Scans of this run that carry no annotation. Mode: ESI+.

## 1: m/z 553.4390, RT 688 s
# m/z abundance
550.6233 999
551.6290 300
157.0799 188
133.0779 181
205.1439 141
107.0595 140
119.0594 140
145.0786 131
105.0442 130
355.0582 127
159.0942 120
177.1467 116
183.0963 115
161.1104 105
95.0552 104
165.1067 104
197.1159 103
459.3537 100

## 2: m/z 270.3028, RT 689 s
# m/z abundance
270.3030 999
186.2031 328
226.2358 261
268.2515 48
227.2412 38
187.2085 37

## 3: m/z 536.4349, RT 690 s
# m/z abundance
119.0601 999
121.0760 868
157.0801 860
171.0969 758
147.0948 753
133.0789 751
145.0788 704
159.0954 581
444.3691 544
105.0430 523
173.1121 487
107.0585 431
177.1438 425
197.1149 418
211.1303 417
161.1123 402
209.1144 381
95.0569 374

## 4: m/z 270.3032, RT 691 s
# m/z abundance
270.3026 999
186.2027 280
226.2386 224
83.0551 66
268.2490 51
187.2076 49
142.1355 40
184.1852 40
230.1215 40
158.1684 36
204.0454 36

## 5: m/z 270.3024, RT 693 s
# m/z abundance
270.3034 999
186.2036 239
226.2377 222
102.1007 61
268.2534 55
227.2427 46
85.0717 43
139.0894 36

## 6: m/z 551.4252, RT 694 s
# m/z abundance
548.5145 999
459.3637 666
121.0763 421
185.1137 407
197.1125 404
157.0821 400
161.0723 394
177.1422 387
95.0591 319
355.0539 319
185.0762 316
171.0979 309
282.2690 286
275.1637 283
281.0386 276
298.0718 273
485.1044 273
359.2748 269

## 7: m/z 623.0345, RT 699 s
# m/z abundance
540.0029 999
623.0289 810
477.9807 297
558.0159 236
393.9694 175
475.9932 175
455.9841 159
331.9467 152
541.0038 138
415.9709 110
478.9810 83
351.9532 80
269.9211 67
413.9684 65
289.9261 63
559.0329 62
333.9416 59
204.9573 54

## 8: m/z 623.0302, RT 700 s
# m/z abundance
623.0322 999
540.0032 814
477.9875 226
558.0157 216
393.9642 205
455.9808 200
475.9919 159
331.9446 120
541.0082 118
413.9747 108
415.9666 107
457.9750 101
621.4127 86
560.0308 82
289.9327 66
351.9546 55
456.9868 55
602.0267 55

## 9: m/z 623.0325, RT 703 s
# m/z abundance
540.0020 999
623.0337 952
477.9855 513
541.0081 298
558.0167 298
393.9640 272
455.9796 266
475.9879 238
415.9673 182
331.9503 151
289.9290 90
290.9124 87
476.9862 83
413.9687 82
457.9744 82
621.4014 79
329.9494 72
478.9804 64

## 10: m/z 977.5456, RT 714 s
# m/z abundance
909.5534 999
871.5137 625
872.5202 593
631.2522 561
910.5590 516
593.2113 317
632.2544 234
635.2268 153
873.5230 139
555.2354 137
594.2186 122
911.5565 110
931.5457 107
932.5306 92
636.2293 87
537.2255 80
901.5204 73
581.2162 69

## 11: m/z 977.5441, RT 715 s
# m/z abundance
871.5159 999
909.5524 899
910.5560 665
631.2548 606
872.5211 528
593.2158 293
632.2536 239
911.5615 239
635.2234 219
901.5282 205
931.5351 200
873.5188 187
555.2370 164
537.2187 122
594.2162 111
613.2450 104
932.5351 85
559.2068 79

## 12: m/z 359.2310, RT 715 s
# m/z abundance
359.2307 999
357.1895 164

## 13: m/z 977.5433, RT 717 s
# m/z abundance
871.5176 999
909.5551 991
910.5590 695
631.2537 637
872.5193 419
593.2139 369
632.2591 341
911.5552 243
873.5222 217
635.2311 190
901.5200 153
931.5369 143
932.5477 124
636.2340 118
613.2346 107
594.2245 89
902.5280 73
555.2363 71

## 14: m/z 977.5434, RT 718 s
# m/z abundance
909.5553 999
871.5185 901
631.2537 816
910.5579 756
872.5200 450
632.2547 397
593.2080 351
635.2234 231
911.5628 224
931.5385 199
873.5121 178
594.2134 175
901.5316 172
613.2471 163
902.5295 140
636.2233 117
555.2371 117
932.5403 116

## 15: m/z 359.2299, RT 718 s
# m/z abundance
359.2324 999
357.1899 50

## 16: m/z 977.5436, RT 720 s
# m/z abundance
909.5576 999
871.5134 863
631.2524 822
910.5576 712
872.5163 565
593.2142 343
632.2584 282
911.5569 185
635.2261 180
901.5283 145
873.5242 141
931.5391 137
902.5308 128
636.2314 118
594.2124 117
613.2433 104
537.2229 103
932.5417 102

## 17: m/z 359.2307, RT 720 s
# m/z abundance
359.2314 999
357.1966 77
357.2521 45

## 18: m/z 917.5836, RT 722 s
# m/z abundance
551.2643 999
917.5861 802
639.2856 614
552.2692 582
640.2849 325
553.2762 142
607.2516 135
830.5815 111
831.5745 90
579.2610 76
641.2787 71
913.5817 61
885.5658 43
915.5579 40

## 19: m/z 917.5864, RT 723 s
# m/z abundance
551.2645 999
917.5838 829
552.2688 711
639.2812 663
640.2807 303
553.2740 144
830.5847 132
831.5842 89
607.2593 84
608.2620 75
885.5576 68
638.2828 62
641.2990 50
547.2305 42

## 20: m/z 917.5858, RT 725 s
# m/z abundance
551.2630 999
917.5854 711
552.2705 654
639.2832 504
640.2828 263
553.2708 163
830.5778 89
831.5737 75
641.2923 62
607.2519 56
885.5567 43
638.2711 42

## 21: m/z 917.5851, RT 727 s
# m/z abundance
551.2651 999
917.5842 820
552.2703 769
639.2789 521
640.2869 247
553.2776 238
830.5798 129
641.2878 113
831.5807 97
579.2619 80
638.2730 75
607.2526 64
605.2422 55
606.2470 45
885.5565 44

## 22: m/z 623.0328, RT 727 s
# m/z abundance
623.0316 999
540.0036 962
558.0163 298
477.9868 278
475.9911 193
393.9641 175
455.9822 168
415.9682 140
331.9434 117
413.9690 91
621.4250 82
351.9494 57
457.9865 52
541.0049 47
289.9298 44
559.0191 44
333.9431 42
311.9438 40

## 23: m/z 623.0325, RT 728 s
# m/z abundance
623.0319 999
540.0051 730
477.9839 229
558.0164 216
475.9903 148
393.9639 138
455.9853 130
413.9694 100
415.9640 87
541.0052 84
331.9445 63
457.9843 54
329.9473 47
290.9163 41
351.9523 36

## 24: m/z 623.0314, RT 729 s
# m/z abundance
623.0323 999
540.0033 865
477.9833 336
558.0148 263
393.9636 172
475.9904 162
455.9814 122
541.0066 101
413.9720 93
415.9713 78
457.9791 77
331.9441 74
351.9500 50
287.9356 44
353.9453 42
333.9384 42

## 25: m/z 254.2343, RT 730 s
# m/z abundance
212.2199 999
254.2315 176
213.2258 166
97.0730 115
95.0594 105
137.1079 76
210.2065 55
172.0654 54
123.0922 48
252.0686 46

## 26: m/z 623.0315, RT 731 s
# m/z abundance
623.0312 999
540.0043 902
477.9859 391
558.0154 286
475.9891 209
393.9658 201
455.9833 149
541.0074 140
413.9692 124
415.9659 112
331.9450 100
351.9512 82
457.9790 70
289.9306 59
269.9231 51
353.9450 46
290.9138 44
478.9822 42

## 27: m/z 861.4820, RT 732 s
# m/z abundance
861.4811 999
637.4807 437
638.4832 146
583.2529 118
859.4650 75
605.2387 60
399.2432 57
226.9350 40
584.2524 34
793.5009 32
639.4839 25
456.8374 22
320.8536 18
313.2609 18

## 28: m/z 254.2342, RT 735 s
# m/z abundance
212.2205 999
213.2231 163
254.2327 151
123.0932 110
137.1104 66
83.0555 62
97.0725 51
111.0903 40

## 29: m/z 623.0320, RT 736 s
# m/z abundance
623.0325 999
540.0047 797
477.9854 296
558.0164 277
393.9642 187
475.9905 173
455.9832 154
413.9705 101
541.0078 94
415.9670 90
331.9438 71
351.9528 59
289.9309 50
457.9793 43
353.9483 42
478.9835 39

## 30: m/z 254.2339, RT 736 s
# m/z abundance
212.2199 999
254.2341 156
97.0747 136
228.8797 127
210.8626 119
170.8984 109
172.8939 94
213.1036 92
210.2023 82
215.8724 82
69.0398 80
115.9386 73
152.9290 64
83.0558 64
202.8549 56
195.1902 54
172.0670 54
157.8702 52

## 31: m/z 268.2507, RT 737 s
# m/z abundance
226.2377 999
186.2030 419
227.2400 202
268.2491 159
174.8785 113
83.0582 109
114.9306 106
97.0728 95
95.0573 87
184.1865 83
156.9212 80
100.0840 75
111.0907 73
86.0663 72
114.1014 68
210.9062 65
148.0659 63
224.2171 61

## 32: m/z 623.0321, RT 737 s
# m/z abundance
623.0323 999
540.0046 859
477.9861 315
558.0164 299
475.9903 194
393.9644 184
455.9822 153
415.9660 139
413.9715 119
541.0068 98
331.9442 96
351.9525 79
289.9323 57
269.9261 45
457.9794 40
290.9152 40
559.0168 37
478.9846 37

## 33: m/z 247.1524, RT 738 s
# m/z abundance
124.0621 999
148.0654 241
165.0921 106
135.9473 91
107.0338 61
189.0947 53
83.0315 50
149.0665 50
125.0646 46

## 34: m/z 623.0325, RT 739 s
# m/z abundance
623.0321 999
540.0042 868
477.9851 363
558.0145 276
475.9899 215
393.9634 195
455.9825 182
415.9656 123
413.9682 107
331.9434 102
541.0082 91
351.9503 75
289.9303 64
353.9471 53
457.9773 45
373.9585 40
269.9243 37
333.9393 37

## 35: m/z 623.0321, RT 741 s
# m/z abundance
623.0317 999
540.0042 805
477.9864 308
558.0143 289
393.9642 202
475.9901 177
455.9827 146
415.9662 123
413.9709 110
331.9431 103
541.0054 92
351.9536 74
457.9785 52
289.9319 43
353.9485 43
395.9618 38
478.9830 38

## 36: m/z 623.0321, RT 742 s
# m/z abundance
623.0319 999
540.0037 754
477.9853 285
558.0159 257
475.9895 166
455.9828 137
393.9638 130
415.9662 108
413.9711 95
541.0073 95
331.9448 82
457.9789 53
351.9513 52
289.9321 47

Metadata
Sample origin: Cyanobacteria
Mass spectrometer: maXis
Method: C18 reversed phase, ESI, maXis Q-TOF
Data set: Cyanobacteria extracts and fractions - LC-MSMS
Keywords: Cyanobacteria
